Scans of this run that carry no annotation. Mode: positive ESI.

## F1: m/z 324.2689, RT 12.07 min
- 324.2692 (100)
- 323.2585 (19)
- 323.2267 (4)
- 324.1773 (4)
- 324.2343 (3)
- 324.3278 (2)
- 324.0986 (1)
- 323.2941 (1)

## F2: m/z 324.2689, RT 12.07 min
- 306.2684 (100)
- 242.2463 (36)
- 307.2430 (33)
- 265.1533 (20)
- 254.2811 (15)
- 250.1389 (15)
- 305.2943 (14)
- 253.2122 (14)
- 308.1436 (13)
- 280.2383 (12)

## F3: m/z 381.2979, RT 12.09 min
- 381.2949 (100)
- 123.1176 (1)
- 131.0858 (1)
- 151.0934 (1)
- 303.3535 (1)
- 343.2693 (1)
- 151.0003 (1)
- 355.8794 (1)
- 226.7671 (1)
- 205.1956 (1)

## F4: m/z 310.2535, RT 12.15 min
- 292.2456 (100)
- 247.3054 (99)
- 142.0970 (89)
- 254.2614 (70)
- 226.2064 (55)
- 114.1257 (50)
- 121.1371 (48)
- 198.1424 (48)
- 72.0974 (42)
- 111.1317 (39)

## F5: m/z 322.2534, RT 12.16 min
- 322.2538 (100)
- 321.2415 (13)
- 322.1625 (3)
- 322.0822 (1)
- 322.2815 (1)

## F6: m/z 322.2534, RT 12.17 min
- 304.1873 (100)
- 198.1533 (77)
- 305.1889 (57)
- 238.1209 (52)
- 266.2215 (32)
- 265.2230 (31)
- 252.1910 (24)
- 226.2245 (23)
- 280.3410 (22)
- 240.2787 (20)

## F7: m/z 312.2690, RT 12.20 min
- 312.2694 (100)
- 311.2952 (21)
- 311.2571 (15)
- 312.2983 (9)
- 312.1777 (4)
- 312.3241 (2)
- 312.0893 (1)

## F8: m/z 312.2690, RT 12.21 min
- 295.3285 (100)
- 136.1466 (51)
- 277.3042 (48)
- 177.1692 (30)
- 247.3001 (28)
- 81.0738 (19)
- 188.1149 (15)
- 296.0985 (14)
- 301.1425 (13)
- 255.2121 (13)

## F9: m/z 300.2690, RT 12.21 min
- 300.2691 (100)
- 299.2571 (20)
- 300.1456 (16)
- 300.1755 (8)
- 299.3116 (3)
- 300.2411 (2)
- 300.0907 (1)
- 299.1661 (1)

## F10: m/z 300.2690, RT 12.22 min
- 283.1957 (100)
- 282.2926 (54)
- 265.2395 (33)
- 291.1286 (13)
- 223.1732 (12)
- 180.1236 (12)
- 155.1447 (12)
- 258.2450 (11)
- 241.1536 (11)
- 240.2156 (11)

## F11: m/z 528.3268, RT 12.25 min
- 283.2681 (100)
- 290.1839 (73)
- 131.0231 (52)
- 184.1241 (15)
- 235.1022 (10)
- 225.0854 (8)
- 209.1036 (6)
- 207.0721 (6)
- 147.0241 (5)

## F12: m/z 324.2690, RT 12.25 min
- 324.2693 (100)
- 323.2570 (17)
- 324.1770 (4)
- 324.3261 (2)
- 324.0983 (1)
- 323.2295 (1)

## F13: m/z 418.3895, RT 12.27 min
- 252.1747 (100)
- 151.0969 (37)
- 363.1949 (28)
- 386.1781 (26)
- 135.9860 (24)
- 126.8755 (24)
- 133.0854 (24)
- 134.9950 (23)
- 371.6875 (23)
- 100.9376 (23)

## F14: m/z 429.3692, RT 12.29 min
- 411.1875 (100)
- 393.2955 (58)
- 271.2289 (30)
- 341.0518 (29)
- 412.4053 (28)
- 323.2920 (20)
- 387.2968 (20)
- 359.3224 (17)
- 262.3179 (15)
- 297.2193 (14)

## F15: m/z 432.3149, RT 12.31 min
- 158.1183 (100)
- 355.1862 (16)
- 288.7003 (16)
- 265.1792 (15)
- 424.6717 (15)
- 174.9268 (15)
- 158.0401 (15)
- 273.0883 (14)
- 92.8833 (14)
- 234.1235 (14)

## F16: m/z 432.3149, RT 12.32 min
- 131.9296 (100)
- 158.0779 (50)
- 415.2512 (33)
- 283.3102 (27)
- 414.4596 (15)
- 265.1645 (14)
- 387.3109 (13)
- 413.2206 (12)
- 397.3442 (9)
- 316.7157 (9)

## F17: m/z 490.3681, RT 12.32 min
- 323.3138 (100)
- 472.4093 (49)
- 322.3010 (45)
- 454.3279 (21)
- 473.3037 (21)
- 448.3665 (20)
- 405.3158 (17)
- 386.2675 (17)
- 324.3018 (16)
- 433.2396 (16)

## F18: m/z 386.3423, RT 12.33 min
- 304.2440 (100)
- 368.2655 (46)
- 259.1771 (41)
- 261.3067 (36)
- 367.3124 (29)
- 315.2124 (26)
- 324.3396 (20)
- 149.0561 (17)
- 123.1238 (16)
- 95.0651 (15)

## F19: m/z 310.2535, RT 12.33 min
- 310.2537 (100)
- 310.3089 (31)
- 309.2413 (7)
- 310.1637 (4)
- 310.0699 (1)
- 310.3401 (1)
- 309.2773 (1)

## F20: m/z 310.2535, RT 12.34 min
- 293.2716 (100)
- 275.2809 (50)
- 228.2027 (12)
- 184.2205 (12)
- 226.2324 (9)
- 254.3104 (8)
- 198.1543 (7)
- 123.1414 (6)
- 219.2495 (5)
- 247.1688 (5)

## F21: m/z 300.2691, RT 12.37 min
- 300.2696 (100)
- 299.2578 (16)
- 300.1454 (15)
- 299.3148 (15)
- 300.1756 (7)
- 300.3193 (2)
- 300.0931 (2)
- 299.1685 (1)
- 300.3335 (1)

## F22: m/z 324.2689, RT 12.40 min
- 324.2693 (100)
- 323.2570 (17)
- 324.3192 (7)
- 324.1762 (4)
- 324.2938 (1)
- 324.0975 (1)

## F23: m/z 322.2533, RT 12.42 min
- 322.2537 (100)
- 321.2414 (13)
- 322.1620 (3)
- 322.3090 (2)
- 322.0807 (2)
- 322.3228 (1)
- 322.3405 (1)

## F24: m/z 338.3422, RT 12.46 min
- 338.3423 (100)
- 256.2643 (8)

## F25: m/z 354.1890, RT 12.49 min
- 227.9665 (100)
- 336.2495 (70)
- 103.1115 (35)
- 337.2896 (32)
- 303.2878 (25)
- 271.2606 (17)
- 230.2208 (16)
- 181.1692 (12)
- 188.1560 (10)
- 318.1891 (9)

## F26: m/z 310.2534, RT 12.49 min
- 310.2538 (100)
- 310.3081 (21)
- 309.2417 (6)
- 310.1628 (4)
- 310.2241 (2)
- 310.0699 (1)
- 310.1860 (1)

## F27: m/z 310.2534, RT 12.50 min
- 293.2391 (100)
- 275.3060 (69)
- 292.1907 (65)
- 228.2431 (32)
- 240.2467 (28)
- 254.2239 (27)
- 135.1122 (19)
- 156.1651 (17)
- 170.0635 (17)
- 121.1102 (16)

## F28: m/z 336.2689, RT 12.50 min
- 336.2694 (100)
- 319.3006 (1)

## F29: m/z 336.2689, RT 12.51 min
- 319.2701 (100)
- 301.1792 (28)
- 226.1603 (11)
- 308.2904 (9)
- 238.1709 (8)
- 210.2552 (6)
- 266.2706 (5)
- 254.2463 (5)
- 189.1713 (5)
- 135.0564 (4)

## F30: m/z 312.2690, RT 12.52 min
- 312.2696 (100)
- 311.2957 (41)
- 312.2989 (17)
- 311.2580 (12)
- 312.1781 (4)
- 312.3253 (2)
- 312.0828 (1)
- 312.3640 (1)

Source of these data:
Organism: Homo sapiens
Acquired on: LTQ Orbitrap Velos
Sample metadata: material: cells; treatment: mock infection; strain: HEK293T-ACE2
Title: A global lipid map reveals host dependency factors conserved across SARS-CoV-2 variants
